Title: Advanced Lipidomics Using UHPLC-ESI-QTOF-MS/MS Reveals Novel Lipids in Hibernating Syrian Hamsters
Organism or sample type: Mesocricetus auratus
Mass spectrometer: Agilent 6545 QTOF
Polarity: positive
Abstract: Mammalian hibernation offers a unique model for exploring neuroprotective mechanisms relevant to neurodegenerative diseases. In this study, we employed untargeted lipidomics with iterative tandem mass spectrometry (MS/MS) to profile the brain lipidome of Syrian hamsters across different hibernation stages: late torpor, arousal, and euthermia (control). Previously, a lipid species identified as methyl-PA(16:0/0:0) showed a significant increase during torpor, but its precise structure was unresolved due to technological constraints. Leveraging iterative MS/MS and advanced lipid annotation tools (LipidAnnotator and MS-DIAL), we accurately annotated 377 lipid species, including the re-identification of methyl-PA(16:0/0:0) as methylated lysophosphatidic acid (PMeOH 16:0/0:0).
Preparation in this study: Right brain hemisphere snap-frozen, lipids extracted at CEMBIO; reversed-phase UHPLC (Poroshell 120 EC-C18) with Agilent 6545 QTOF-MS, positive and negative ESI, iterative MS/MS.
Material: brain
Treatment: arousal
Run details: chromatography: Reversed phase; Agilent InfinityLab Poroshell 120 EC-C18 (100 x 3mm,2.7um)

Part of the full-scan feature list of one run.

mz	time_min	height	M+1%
972.433	8.01	1.5e3	52
796.525	8.01	1.3e3	56
1480.036	8.01	1.2e3	67
826.474	8.01	1.2e3	41
577.519	8.01	9.2e2	57
892.482	8.01	9.0e2	-
805.615	8.01	7.9e2	-
968.497	8.01	7.7e2	-
734.613	8.01	7.7e2	56
184.073	8.01	5.5e2	-
738.504	8.03	2.3e3	50
706.537	8.03	1.8e3	-
936.643	8.03	1.0e3	63
778.476	8.03	7.1e2	-
913.571	8.03	5.5e2	-
238.144	8.03	5.3e2	-
878.637	8.05	9.9e2	52
724.569	8.05	8.1e2	-
599.502	8.05	6.5e2	-
240.153	8.05	5.2e2	-
820.585	8.06	3.6e3	59
739.572	8.06	8.3e2	-
798.644	8.06	6.8e2	-
652.411	8.06	5.7e2	-
498.400	8.06	5.3e2	-
738.623	8.08	8.9e2	-
702.587	8.08	6.7e2	-
756.634	8.10	2.9e3	46
449.337	8.10	2.1e3	-
880.554	8.11	7.5e2	-
686.555	8.11	6.3e2	-
127.074	8.11	5.8e2	-
358.208	8.11	5.3e2	-
845.493	8.13	8.9e2	-
272.259	8.13	7.6e2	-
780.630	8.13	5.9e2	-
232.930	8.13	5.7e2	-
824.660	8.15	1.2e3	56
846.640	8.15	8.1e2	53
206.913	8.15	5.5e2	-
948.581	8.15	5.2e2	-
782.650	8.16	1.6e3	51
806.649	8.16	1.1e3	43
309.227	8.16	1.1e3	-
779.613	8.16	1.1e3	-
804.626	8.16	7.1e2	76
444.310	8.18	5.7e2	-
823.511	8.20	2.7e3	54
694.618	8.20	8.9e2	-
760.628	8.20	8.1e2	63
846.496	8.20	7.9e2	-
367.270	8.20	7.4e2	-
1080.451	8.20	5.3e2	-
778.610	8.21	1.9e3	-
773.580	8.21	1.1e3	-
850.494	8.21	8.7e2	50
908.492	8.21	8.1e2	44
895.479	8.21	8.0e2	60
571.429	8.21	7.6e2	-
355.368	8.21	6.1e2	-
998.449	8.23	2.0e3	54
852.490	8.23	1.6e3	47
804.492	8.23	7.0e2	-
1532.065	8.23	5.7e2	141
424.338	8.23	5.5e2	-
892.504	8.25	2.3e3	56
817.558	8.25	9.3e2	-
918.499	8.25	8.6e2	61
848.630	8.25	6.3e2	-
868.462	8.25	6.0e2	-
756.553	8.25	5.6e2	-
357.147	8.25	5.5e2	-
458.324	8.25	5.4e2	-
790.573	8.26	4.0e3	55
725.518	8.26	9.2e2	42
339.290	8.26	8.7e2	-
736.527	8.26	5.5e2	-
778.539	8.30	1.7e3	54
731.605	8.30	1.0e3	49
736.568	8.30	5.3e2	-
413.266	8.31	6.8e2	-
455.349	8.31	5.9e2	-
608.572	8.33	1.2e3	41
820.585	8.35	4.4e3	56
228.985	8.35	5.4e2	-
774.645	8.36	2.2e3	50
103.956	8.36	7.4e2	-
598.629	8.36	6.5e2	-
477.310	8.36	5.6e2	-
579.534	8.38	1.6e3	40
861.544	8.38	7.1e2	-
797.629	8.38	6.4e2	-
842.568	8.38	5.5e2	-
645.496	8.40	6.1e2	-
198.185	8.41	1.8e3	-
792.552	8.41	1.5e3	58
178.125	8.43	1.0e3	-
692.559	8.43	9.9e2	39
169.134	8.43	7.5e2	-
822.642	8.43	6.6e2	-
409.371	8.43	5.6e2	-
126.127	8.43	5.5e2	-
354.948	8.43	5.2e2	-
796.585	8.45	4.4e3	52
800.661	8.45	1.1e3	48
816.591	8.46	3.1e3	53
131.162	8.46	8.3e2	-
716.553	8.46	7.7e2	-
202.962	8.46	6.8e2	-
743.605	8.46	5.6e2	-
764.520	8.48	3.0e3	63
791.546	8.48	7.7e2	-
850.557	8.48	6.9e2	-
129.109	8.48	6.1e2	-
888.623	8.48	5.8e2	-
786.499	8.50	1.6e3	49
170.998	8.50	6.2e2	-
210.196	8.50	6.0e2	-
258.182	8.50	5.9e2	-
804.622	8.51	3.4e3	53
808.666	8.51	1.7e3	71
251.185	8.51	7.0e2	-
980.438	8.53	2.1e3	56
834.481	8.53	1.8e3	48
900.488	8.53	1.1e3	45
830.642	8.53	8.7e2	57
1062.441	8.53	7.7e2	58
890.481	8.53	7.2e2	-
800.592	8.53	6.4e2	-
833.490	8.53	5.9e2	-
956.495	8.53	5.4e2	-
846.602	8.53	5.4e2	-
395.305	8.55	3.4e3	-
866.638	8.55	2.9e3	52
423.336	8.55	2.7e3	-
443.305	8.55	2.3e3	-
877.468	8.55	9.7e2	50
1496.046	8.55	7.5e2	112
580.577	8.55	7.0e2	-
850.451	8.55	6.8e2	-
427.388	8.55	6.5e2	-
101.060	8.55	5.6e2	-
972.492	8.55	5.6e2	-
471.321	8.55	5.2e2	-
874.494	8.56	3.5e3	50
792.589	8.56	3.0e3	47
830.566	8.58	1.5e3	37
771.566	8.58	1.2e3	-
912.638	8.58	8.7e2	58
164.923	8.58	8.6e2	-
393.296	8.58	8.1e2	-
730.540	8.58	7.7e2	54
914.487	8.58	6.2e2	-
834.522	8.58	5.7e2	-
119.050	8.58	5.3e2	-
778.538	8.60	3.2e3	50
429.375	8.60	1.3e3	-
226.134	8.60	1.1e3	-
800.519	8.60	7.6e2	-
890.655	8.61	1.4e3	58
752.660	8.61	7.7e2	-
888.569	8.61	7.0e2	-
298.347	8.61	5.5e2	-
185.013	8.61	5.3e2	-
445.370	8.63	1.7e3	23
435.378	8.63	8.5e2	-
446.372	8.63	6.4e2	-
605.550	8.65	1.8e3	50
192.138	8.65	7.3e2	-
241.040	8.65	6.4e2	-
493.421	8.65	6.4e2	-
336.311	8.66	7.7e2	-
190.126	8.66	5.6e2	-
754.538	8.68	1.2e3	57
405.368	8.68	8.5e2	-
157.140	8.68	8.1e2	-
812.660	8.68	6.8e2	-
887.562	8.68	6.6e2	-
794.650	8.68	5.7e2	-
357.147	8.70	5.5e2	-
154.141	8.71	6.0e2	-
382.281	8.71	5.5e2	-
794.566	8.71	5.3e2	-
758.650	8.73	1.9e3	47
110.084	8.73	9.4e2	-
926.504	8.73	8.9e2	58
160.133	8.73	5.3e2	-
674.511	8.75	1.3e3	37
1088.457	8.75	7.7e2	62
780.632	8.75	7.2e2	52
916.496	8.75	6.3e2	69
370.387	8.75	5.2e2	-
900.509	8.76	2.8e3	54
1006.454	8.76	1.8e3	56
457.321	8.76	1.8e3	29
860.496	8.76	1.7e3	39
860.538	8.76	1.1e3	62
854.637	8.76	1.1e3	51
903.486	8.76	9.3e2	61
776.623	8.76	8.7e2	-
457.411	8.76	6.0e2	-
824.535	8.76	5.9e2	-
571.429	8.76	5.5e2	-
1548.076	8.76	5.2e2	98
429.290	8.78	2.5e3	27
741.598	8.78	1.2e3	56
868.652	8.78	1.0e3	52
396.308	8.78	1.0e3	-
582.545	8.78	1.0e3	48
812.499	8.78	7.1e2	-
842.571	8.78	6.6e2	77
876.468	8.78	6.5e2	-
221.117	8.78	6.2e2	-
851.559	8.78	6.0e2	-
804.554	8.78	5.8e2	-
755.612	8.78	5.4e2	-
409.320	8.80	2.9e3	-
782.557	8.80	2.2e3	42
564.534	8.80	1.1e3	54
836.606	8.80	8.6e2	-
444.309	8.80	8.5e2	-
415.274	8.80	8.3e2	-
998.507	8.80	7.0e2	-
892.654	8.80	6.8e2	-
864.573	8.80	6.7e2	75
870.564	8.80	5.3e2	-
848.583	8.81	2.6e3	49
813.618	8.81	8.8e2	-
784.664	8.81	6.9e2	53
894.506	8.81	6.2e2	-
210.197	8.83	5.9e2	-
385.178	8.83	5.4e2	-
902.509	8.83	5.2e2	-
338.254	8.85	6.1e2	-
882.522	8.85	5.6e2	-
462.290	8.86	6.1e2	-
285.334	8.86	6.1e2	-
638.608	8.88	8.9e2	-
810.514	8.88	7.5e2	-
419.275	8.88	7.5e2	-
525.498	8.88	6.7e2	-
815.561	8.88	6.6e2	-
206.913	8.88	6.3e2	-
795.511	8.88	5.4e2	-
792.590	8.90	4.7e3	52
563.467	8.90	1.2e3	59
149.100	8.90	5.4e2	-
616.463	8.90	5.2e2	-
450.341	8.91	8.8e2	-
435.378	8.91	7.6e2	-
603.509	8.91	5.5e2	-
501.384	8.91	5.2e2	-
621.520	8.93	4.4e3	-
398.232	8.93	7.6e2	-
489.395	8.93	6.0e2	-
811.703	8.93	5.4e2	-
876.492	8.95	8.1e2	-
822.600	8.95	7.3e2	-
523.520	8.95	6.9e2	-
311.182	8.95	5.7e2	-
211.143	8.95	5.7e2	-
866.483	8.95	5.5e2	-
850.494	8.96	2.3e3	43
730.538	8.96	1.4e3	-
202.217	8.96	6.6e2	-
164.924	8.96	6.5e2	-
853.471	8.96	6.4e2	-
811.485	8.96	6.1e2	-
810.521	8.96	5.6e2	-
622.523	8.98	1.9e3	28
956.438	8.98	1.5e3	64
585.446	8.98	1.4e3	55
810.701	8.98	7.8e2	-
576.475	8.98	6.8e2	-
754.539	9.00	3.9e3	45
979.311	9.00	3.3e3	98
130.086	9.00	8.1e2	-
808.484	9.00	6.1e2	-
629.501	9.00	5.6e2	-
1448.046	9.00	5.3e2	-
252.123	9.00	5.3e2	-
938.284	9.01	2.7e3	-
939.286	9.01	2.6e3	95
743.576	9.01	6.3e2	-
273.185	9.01	6.2e2	-
477.368	9.03	8.6e2	-
821.526	9.05	6.4e2	-
752.603	9.05	5.9e2	-
850.641	9.05	5.6e2	-
605.549	9.06	2.1e3	54
775.565	9.06	1.9e3	-
826.641	9.06	1.7e3	62
437.352	9.06	1.1e3	-
917.592	9.06	1.1e3	54
790.541	9.06	1.1e3	59
857.572	9.06	1.0e3	51
744.492	9.06	9.1e2	-
748.569	9.06	7.2e2	-
371.163	9.06	6.5e2	-
242.977	9.06	5.7e2	-
873.548	9.06	5.7e2	-
370.386	9.06	5.3e2	-
836.596	9.08	4.2e3	-
768.554	9.08	4.0e3	-
795.576	9.08	2.2e3	59
861.585	9.08	2.2e3	45
639.614	9.08	1.8e3	60
941.535	9.08	1.3e3	81
830.638	9.08	1.1e3	59
774.587	9.08	1.1e3	-
445.381	9.08	9.8e2	-
790.573	9.08	7.8e2	-
850.605	9.08	6.5e2	-
893.546	9.08	6.4e2	-
826.564	9.08	6.2e2	-
826.605	9.08	5.6e2	-
458.326	9.08	5.2e2	-
933.589	9.10	1.0e3	51
847.563	9.10	7.9e2	77
1462.204	9.10	7.9e2	95
286.231	9.10	7.6e2	-
813.544	9.10	7.2e2	-
860.589	9.10	6.7e2	-
711.496	9.10	5.7e2	-
364.342	9.10	5.7e2	-
811.546	9.11	1.0e3	-
706.539	9.11	7.8e2	68
849.045	9.13	1.0e3	103
997.873	9.13	9.4e2	71
851.547	9.13	5.7e2	-
755.071	9.15	4.1e3	52
818.565	9.15	6.2e2	-
581.561	9.15	6.2e2	-
1503.112	9.15	5.8e2	-
868.537	9.15	5.7e2	-
774.048	9.15	5.5e2	-
1526.105	9.15	5.4e2	-
896.517	9.15	5.4e2	-
1465.166	9.16	4.5e3	81
814.511	9.16	2.9e3	-
1487.135	9.16	1.6e3	103
806.567	9.16	1.4e3	53
945.503	9.16	1.1e3	-
854.533	9.16	7.5e2	76
1123.835	9.16	7.1e2	-
974.508	9.16	6.3e2	-
465.388	9.16	5.4e2	-
923.532	9.16	5.3e2	-
1490.112	9.18	3.5e3	80
920.556	9.18	1.4e3	60
863.553	9.18	1.3e3	-
1481.142	9.18	9.5e2	101
936.551	9.18	9.4e2	71
880.519	9.18	8.7e2	-
1544.162	9.18	8.3e2	92
848.555	9.18	6.3e2	-
857.502	9.18	5.2e2	-
902.509	9.20	2.5e3	53
1506.085	9.20	2.5e3	82
1528.068	9.20	1.8e3	111
850.529	9.20	1.3e3	86
892.512	9.20	1.0e3	65
851.647	9.20	9.9e2	-
184.073	9.20	9.5e2	-
746.062	9.20	8.2e2	138
869.508	9.20	7.6e2	121
878.529	9.20	7.5e2	-
879.494	9.20	6.9e2	-
1236.787	9.20	6.9e2	-
815.557	9.20	6.2e2	-
796.531	9.21	1.9e3	56
770.612	9.21	1.5e3	53
1500.078	9.21	1.5e3	114
788.497	9.21	1.1e3	52
178.126	9.21	9.8e2	-
601.329	9.21	8.0e2	-
809.653	9.21	7.2e2	-
828.515	9.21	5.2e2	-
944.500	9.23	1.9e3	-
816.513	9.23	1.4e3	43
852.656	9.23	1.2e3	48
983.459	9.23	9.2e2	-
694.633	9.23	6.4e2	-
837.498	9.23	6.4e2	-
780.553	9.23	6.3e2	-
1544.040	9.23	6.3e2	-
898.492	9.23	5.7e2	-
852.468	9.23	5.4e2	-
876.509	9.25	3.2e3	55
828.666	9.25	1.4e3	56
1522.058	9.25	6.3e2	95
868.583	9.26	8.3e2	-
430.293	9.26	6.2e2	-
175.119	9.26	5.8e2	-
836.497	9.28	1.3e3	-
344.299	9.28	7.1e2	-
784.522	9.28	6.7e2	-
428.377	9.28	6.1e2	-
958.518	9.28	5.5e2	-
1064.459	9.28	5.3e2	-
